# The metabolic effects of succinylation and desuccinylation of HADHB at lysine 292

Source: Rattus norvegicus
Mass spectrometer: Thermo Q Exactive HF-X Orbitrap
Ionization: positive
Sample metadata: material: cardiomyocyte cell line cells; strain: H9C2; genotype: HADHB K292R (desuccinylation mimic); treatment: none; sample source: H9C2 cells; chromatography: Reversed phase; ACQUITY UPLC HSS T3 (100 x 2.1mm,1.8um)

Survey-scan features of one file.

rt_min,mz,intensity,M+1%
1.77,299.061,8.9e5,-
1.77,297.082,8.2e5,-
1.77,152.071,8.1e5,-
1.77,256.789,7.0e5,-
1.77,426.992,6.5e5,-
1.78,107.049,9.9e6,12
1.78,118.065,8.5e6,-
1.78,203.223,7.4e6,-
1.78,144.080,4.1e6,-
1.78,105.070,2.2e6,-
1.78,209.092,1.4e6,-
1.78,121.079,1.4e6,-
1.78,100.040,1.2e6,-
1.78,205.009,1.0e6,-
1.78,137.071,8.7e5,-
1.78,629.933,8.6e5,-
1.78,88.510,7.7e5,-
1.79,196.004,2.0e6,-
1.79,280.027,1.0e6,-
1.79,251.047,8.4e5,-
1.79,76.065,8.3e5,-
1.79,149.031,6.1e5,-
1.80,620.934,6.9e6,-
1.80,242.118,1.2e6,-
1.80,127.087,9.8e5,-
1.80,149.096,9.7e5,-
1.80,317.115,7.6e5,-
1.80,75.057,7.0e5,-
1.82,157.047,1.4e6,-
1.82,115.965,1.4e6,-
1.82,633.786,1.4e6,-
1.82,82.066,1.3e6,-
1.83,438.901,2.7e6,91
1.83,109.045,1.5e6,-
1.83,201.461,1.4e6,-
1.83,143.070,1.1e6,-
1.83,429.039,8.9e5,-
1.83,329.678,8.3e5,-
1.83,135.065,7.4e5,-
1.83,88.079,6.0e5,-
1.84,329.427,1.9e6,-
1.84,280.129,1.6e6,-
1.84,97.029,8.2e5,-
1.84,87.081,8.1e5,-
1.84,549.973,6.6e5,-
1.84,102.111,6.4e5,-
1.85,81.070,2.6e6,-
1.85,127.050,1.8e6,-
1.85,238.166,1.1e6,-
1.85,215.048,1.0e6,-
1.85,291.907,8.3e5,-
1.85,100.511,7.4e5,-
1.85,172.097,6.3e5,-
1.87,85.591,1.5e6,-
1.87,225.117,1.2e6,-
1.87,328.138,8.0e5,-
1.87,163.075,7.8e5,-
1.88,343.865,7.8e6,47
1.88,122.097,7.6e6,8
1.88,271.668,4.0e6,31
1.88,591.982,3.5e6,-
1.88,177.102,1.6e6,-
1.88,180.118,1.3e6,-
1.88,221.092,1.1e6,-
1.88,91.505,8.1e5,-
1.88,224.040,7.1e5,-
1.88,95.069,6.2e5,-
1.89,104.993,7.5e6,-
1.89,519.138,1.7e6,-
1.89,212.118,1.7e6,-
1.89,226.097,1.0e6,-
1.89,331.841,8.7e5,-
1.89,387.697,6.5e5,-
1.89,156.139,5.9e5,-
1.90,85.077,4.8e6,-
1.90,101.071,2.6e6,-
1.90,130.492,1.7e6,-
1.90,115.050,9.4e5,-
1.90,455.772,7.9e5,-
1.90,509.008,7.6e5,-
1.90,371.315,7.3e5,-
1.90,91.028,7.1e5,-
1.90,110.097,6.6e5,-
1.90,182.032,6.1e5,-
1.90,521.135,5.9e5,-
1.92,304.183,5.1e6,43
1.92,128.071,2.2e6,-
1.92,428.723,8.8e5,-
1.92,204.393,7.6e5,-
1.92,85.051,7.4e5,-
1.92,286.506,7.1e5,-
1.93,257.160,1.6e6,-
1.93,253.144,1.1e6,-
1.93,187.132,5.9e5,-
1.93,200.173,5.9e5,-
1.94,267.109,9.8e6,-
1.94,397.091,1.6e6,-
1.94,206.040,1.0e6,-
1.94,384.228,9.6e5,-
1.94,383.978,9.3e5,-
1.94,629.941,8.4e5,-
1.94,231.084,7.9e5,-
1.94,238.028,7.5e5,-
1.94,158.081,7.3e5,-
1.94,151.076,6.5e5,-
1.94,241.050,5.9e5,-
1.95,208.647,2.4e6,-
1.95,401.212,1.0e6,-
1.95,398.087,9.1e5,-
1.95,207.175,7.0e5,-
1.95,569.926,6.9e5,-
1.95,356.072,6.2e5,-
1.97,508.005,5.4e6,-
1.97,231.207,2.1e6,-
1.97,255.232,6.4e5,-
1.98,396.090,7.8e6,-
1.98,257.409,3.1e6,-
1.98,257.661,1.8e6,-
1.98,233.100,1.2e6,-
1.98,261.145,9.4e5,-
1.98,97.515,7.2e5,-
1.98,208.789,6.2e5,-
1.98,228.129,5.9e5,-
1.99,80.050,9.5e6,-
1.99,354.078,2.0e6,-
1.99,478.784,1.3e6,-
1.99,223.107,7.8e5,-
1.99,101.080,7.2e5,-
1.99,357.097,7.2e5,-
1.99,549.967,6.0e5,-
2.00,196.097,4.0e6,-
2.00,534.617,1.6e6,-
2.00,497.114,7.7e5,-
2.02,412.716,1.4e6,-
2.02,183.138,6.3e5,-
2.03,434.473,3.3e6,-
2.03,688.154,1.0e6,-
2.03,578.627,9.5e5,-
2.03,234.080,9.0e5,-
2.03,167.998,6.9e5,-
2.04,194.118,3.1e6,-
2.04,212.150,2.8e6,-
2.04,434.222,2.7e6,63
2.04,232.154,2.5e6,-
2.04,428.749,1.4e6,-
2.04,412.465,1.3e6,-
2.04,461.210,1.0e6,-
2.04,338.341,9.0e5,-
2.04,282.120,7.4e5,-
2.04,177.112,6.0e5,-
2.05,233.079,2.4e6,-
2.05,415.531,1.0e6,-
2.05,307.512,9.3e5,-
2.05,258.074,8.4e5,-
2.05,245.077,6.4e5,-
2.07,339.056,5.9e6,24
2.07,202.107,4.4e6,-
2.07,184.097,2.7e6,-
2.07,186.995,2.1e6,-
2.07,305.183,1.8e6,-
2.07,512.266,1.7e6,-
2.07,340.056,1.5e6,-
2.07,178.549,9.9e5,-
2.07,447.346,7.7e5,-
2.07,344.582,6.7e5,-
2.08,194.038,2.0e6,-
2.08,223.634,1.1e6,-
2.08,230.642,1.0e6,-
2.08,170.563,8.9e5,-
2.09,392.210,1.4e6,-
2.09,229.144,8.2e5,-
2.09,508.281,7.8e5,-
2.09,150.128,7.6e5,-
2.09,99.014,7.3e5,-
2.10,496.016,1.3e6,-
2.10,247.129,1.1e6,-
2.10,496.264,9.7e5,-
2.10,163.075,6.5e5,-
2.10,319.701,6.3e5,-
2.12,543.190,1.3e6,-
2.12,245.096,8.6e5,-
2.12,483.992,8.5e5,-
2.12,321.988,7.5e5,-
2.13,268.998,1.1e6,-
2.13,233.150,8.3e5,-
2.13,202.969,7.8e5,-
2.13,294.978,6.9e5,-
2.14,260.481,2.2e6,-
2.14,231.170,1.5e6,-
2.14,316.835,1.5e6,-
2.14,390.218,1.4e6,-
2.14,279.197,1.1e6,-
2.14,333.182,7.9e5,-
2.14,443.572,7.6e5,-
2.14,233.829,7.6e5,-
2.14,95.044,7.1e5,-
2.14,407.227,7.0e5,-
2.15,516.228,8.0e6,40
2.15,391.232,3.2e6,47
2.15,292.102,2.7e6,-
2.15,740.356,2.4e6,-
2.15,336.514,2.2e6,47
2.15,203.139,1.8e6,-
2.15,118.047,6.0e5,-
2.17,274.092,3.9e6,-
2.17,578.301,1.6e6,-
2.17,113.017,1.4e6,-
2.17,426.250,1.3e6,-
2.17,332.182,1.3e6,-
2.17,116.525,6.1e5,-
2.18,504.267,2.4e6,-
2.18,539.291,2.4e6,75
2.18,346.544,1.2e6,-
2.18,258.663,1.1e6,-
2.18,537.166,9.8e5,-
2.18,124.076,7.1e5,-
2.19,223.021,2.9e6,-
2.19,392.147,2.4e6,-
2.19,122.547,1.7e6,-
2.19,426.000,1.3e6,59
2.19,229.027,6.4e5,-
2.20,168.064,3.1e6,-
2.20,265.170,2.0e6,-
2.20,229.155,1.7e6,-
2.20,529.982,1.5e6,-
2.20,472.156,1.3e6,-
2.20,195.138,7.1e5,-
2.20,150.092,6.6e5,-
2.20,187.144,6.6e5,-
2.22,233.636,6.7e6,24
2.22,114.055,3.7e6,-
2.22,324.067,1.2e6,-
2.22,226.123,9.7e5,-
2.23,247.115,2.1e6,-
2.23,318.439,1.3e6,-
2.23,146.019,1.3e6,-
2.23,201.089,1.2e6,-
2.23,153.011,1.1e6,-
2.24,149.112,8.3e6,-
2.24,86.061,6.7e6,-
2.24,146.081,3.9e6,-
2.24,134.090,3.7e6,-
2.24,95.080,2.1e6,-
2.24,297.083,1.9e6,-
2.24,274.175,1.6e6,-
2.24,248.084,1.4e6,-
2.24,129.066,1.1e6,-
2.24,94.547,7.5e5,-
2.25,419.248,9.4e6,28
2.25,149.079,9.2e6,-
2.25,137.113,8.9e6,-
2.25,147.099,8.7e6,-
2.25,121.084,7.2e6,-
2.25,190.084,4.6e6,-
2.25,254.092,4.2e6,-
2.25,145.084,3.4e6,-
2.25,208.115,3.1e6,-
2.25,270.136,2.5e6,-
2.25,279.686,1.7e6,-
2.25,290.515,1.6e6,-
2.25,162.110,1.6e6,-
2.25,82.538,1.6e6,-
2.25,251.000,1.2e6,-
2.25,139.497,1.0e6,-
2.25,152.128,9.5e5,-
2.27,123.097,8.6e6,-
2.27,174.085,7.8e6,15
2.27,173.079,7.7e6,-
2.27,414.218,4.6e6,36
2.27,130.065,4.0e6,-
2.27,146.091,3.2e6,-
2.27,172.073,1.6e6,-
2.27,94.074,1.5e6,-
2.27,135.100,1.3e6,-
2.27,418.241,1.2e6,-
2.27,121.101,1.2e6,-
2.28,159.092,9.6e6,13
2.28,227.079,7.8e6,-
2.28,132.081,7.6e6,-
2.28,157.084,7.1e6,-
2.28,170.060,5.9e6,-
2.28,120.076,2.0e6,-
2.28,133.084,1.9e6,-
2.28,536.298,1.7e6,-
2.28,249.061,1.6e6,-
2.28,118.073,1.4e6,-
2.28,119.080,1.3e6,-
2.28,160.076,1.1e6,-
2.28,113.096,9.9e5,-
2.28,206.992,9.5e5,-
2.29,98.513,8.3e6,-
2.29,143.073,2.7e6,-
2.29,115.054,1.8e6,-
2.29,142.065,1.5e6,-
2.30,89.507,7.7e6,-
2.30,217.461,1.8e6,-
2.30,350.705,1.8e6,-
2.30,165.051,1.6e6,-
2.30,187.064,1.3e6,-
2.30,157.122,1.1e6,-
2.30,82.066,8.7e5,-
2.32,401.252,2.4e6,-
2.33,529.027,4.5e6,56
2.33,484.744,2.4e6,-
2.33,187.095,2.3e6,-
2.33,231.170,1.9e6,-
2.33,268.998,1.2e6,-
2.33,179.092,9.1e5,-
2.33,185.154,7.0e5,-
2.34,529.275,4.2e6,-
2.34,567.488,3.4e6,-
2.34,201.072,3.3e6,-
2.34,597.908,1.3e6,-
2.34,621.939,9.5e5,-
2.35,567.089,8.9e6,-
2.35,410.106,7.9e6,18
2.35,566.691,7.5e6,-
2.35,708.357,4.7e6,74
2.35,567.291,4.0e6,-
2.35,112.076,2.3e6,-
2.35,92.058,1.3e6,-
2.35,184.083,1.0e6,-
2.35,135.081,9.9e5,-
2.35,137.096,7.8e5,-
2.36,91.055,8.5e6,-
2.36,141.010,6.0e6,-
2.36,117.058,3.9e6,-
2.36,273.168,3.6e6,-
2.36,564.294,3.3e6,-
2.36,708.111,2.9e6,139
2.36,222.029,2.0e6,-
2.36,108.045,1.5e6,-
2.36,142.086,1.5e6,-
2.36,129.055,1.5e6,-
2.36,143.007,1.4e6,-
2.36,705.027,1.3e6,-
2.36,156.033,1.2e6,-
2.36,155.039,1.1e6,-
2.36,102.059,1.0e6,-
2.36,139.012,1.0e6,-
2.36,205.009,8.7e5,-
2.36,447.346,8.6e5,-
2.36,136.940,7.7e5,-
2.36,233.059,7.7e5,-
2.36,95.061,7.2e5,-
2.36,229.144,6.6e5,-
2.38,137.015,3.1e6,-
2.38,244.012,2.7e6,-
2.38,202.022,2.4e6,-
2.38,241.074,2.2e6,-
2.38,678.604,2.0e6,-
2.38,97.515,1.2e6,-
2.38,178.042,1.2e6,-
2.38,103.055,9.4e5,-
2.38,111.092,9.1e5,-
2.38,85.085,7.3e5,-
2.38,88.510,7.0e5,-
2.38,495.216,6.9e5,-
2.39,277.105,6.4e6,-
2.39,97.992,2.6e6,-
2.39,320.167,2.5e6,-
2.39,115.965,6.9e5,-
2.40,132.077,1.1e6,-
2.40,328.011,7.9e5,-
2.40,274.175,6.7e5,-
2.41,261.144,7.2e6,-
2.41,513.938,3.6e6,103
2.41,293.183,1.7e6,-
2.41,494.713,1.4e6,-
2.41,362.689,9.5e5,-
2.41,138.055,9.2e5,-
2.41,181.122,7.3e5,-
2.41,186.076,6.8e5,-
2.41,394.134,6.4e5,-
2.43,381.526,5.6e6,63
2.43,355.042,1.7e6,-
2.43,679.107,1.0e6,-
2.43,435.244,8.5e5,-
2.43,347.134,8.0e5,-
2.43,233.116,7.7e5,-
2.43,139.983,6.0e5,-
2.44,490.763,1.5e6,-
2.44,343.540,1.1e6,-
2.44,333.546,1.1e6,-
2.44,144.048,1.1e6,-
2.44,365.588,8.0e5,-
2.44,116.524,6.2e5,-
2.45,271.157,1.8e6,-
2.45,350.212,1.6e6,-
2.45,423.729,9.6e5,-
2.45,327.511,9.0e5,-
2.45,222.112,8.4e5,-
2.45,593.266,6.9e5,-
2.45,484.975,6.6e5,-
2.46,241.173,2.4e6,-
2.46,221.577,2.1e6,-
2.46,901.392,1.8e6,-
2.46,118.047,1.1e6,-
2.46,197.128,8.4e5,-
2.46,658.890,6.6e5,-
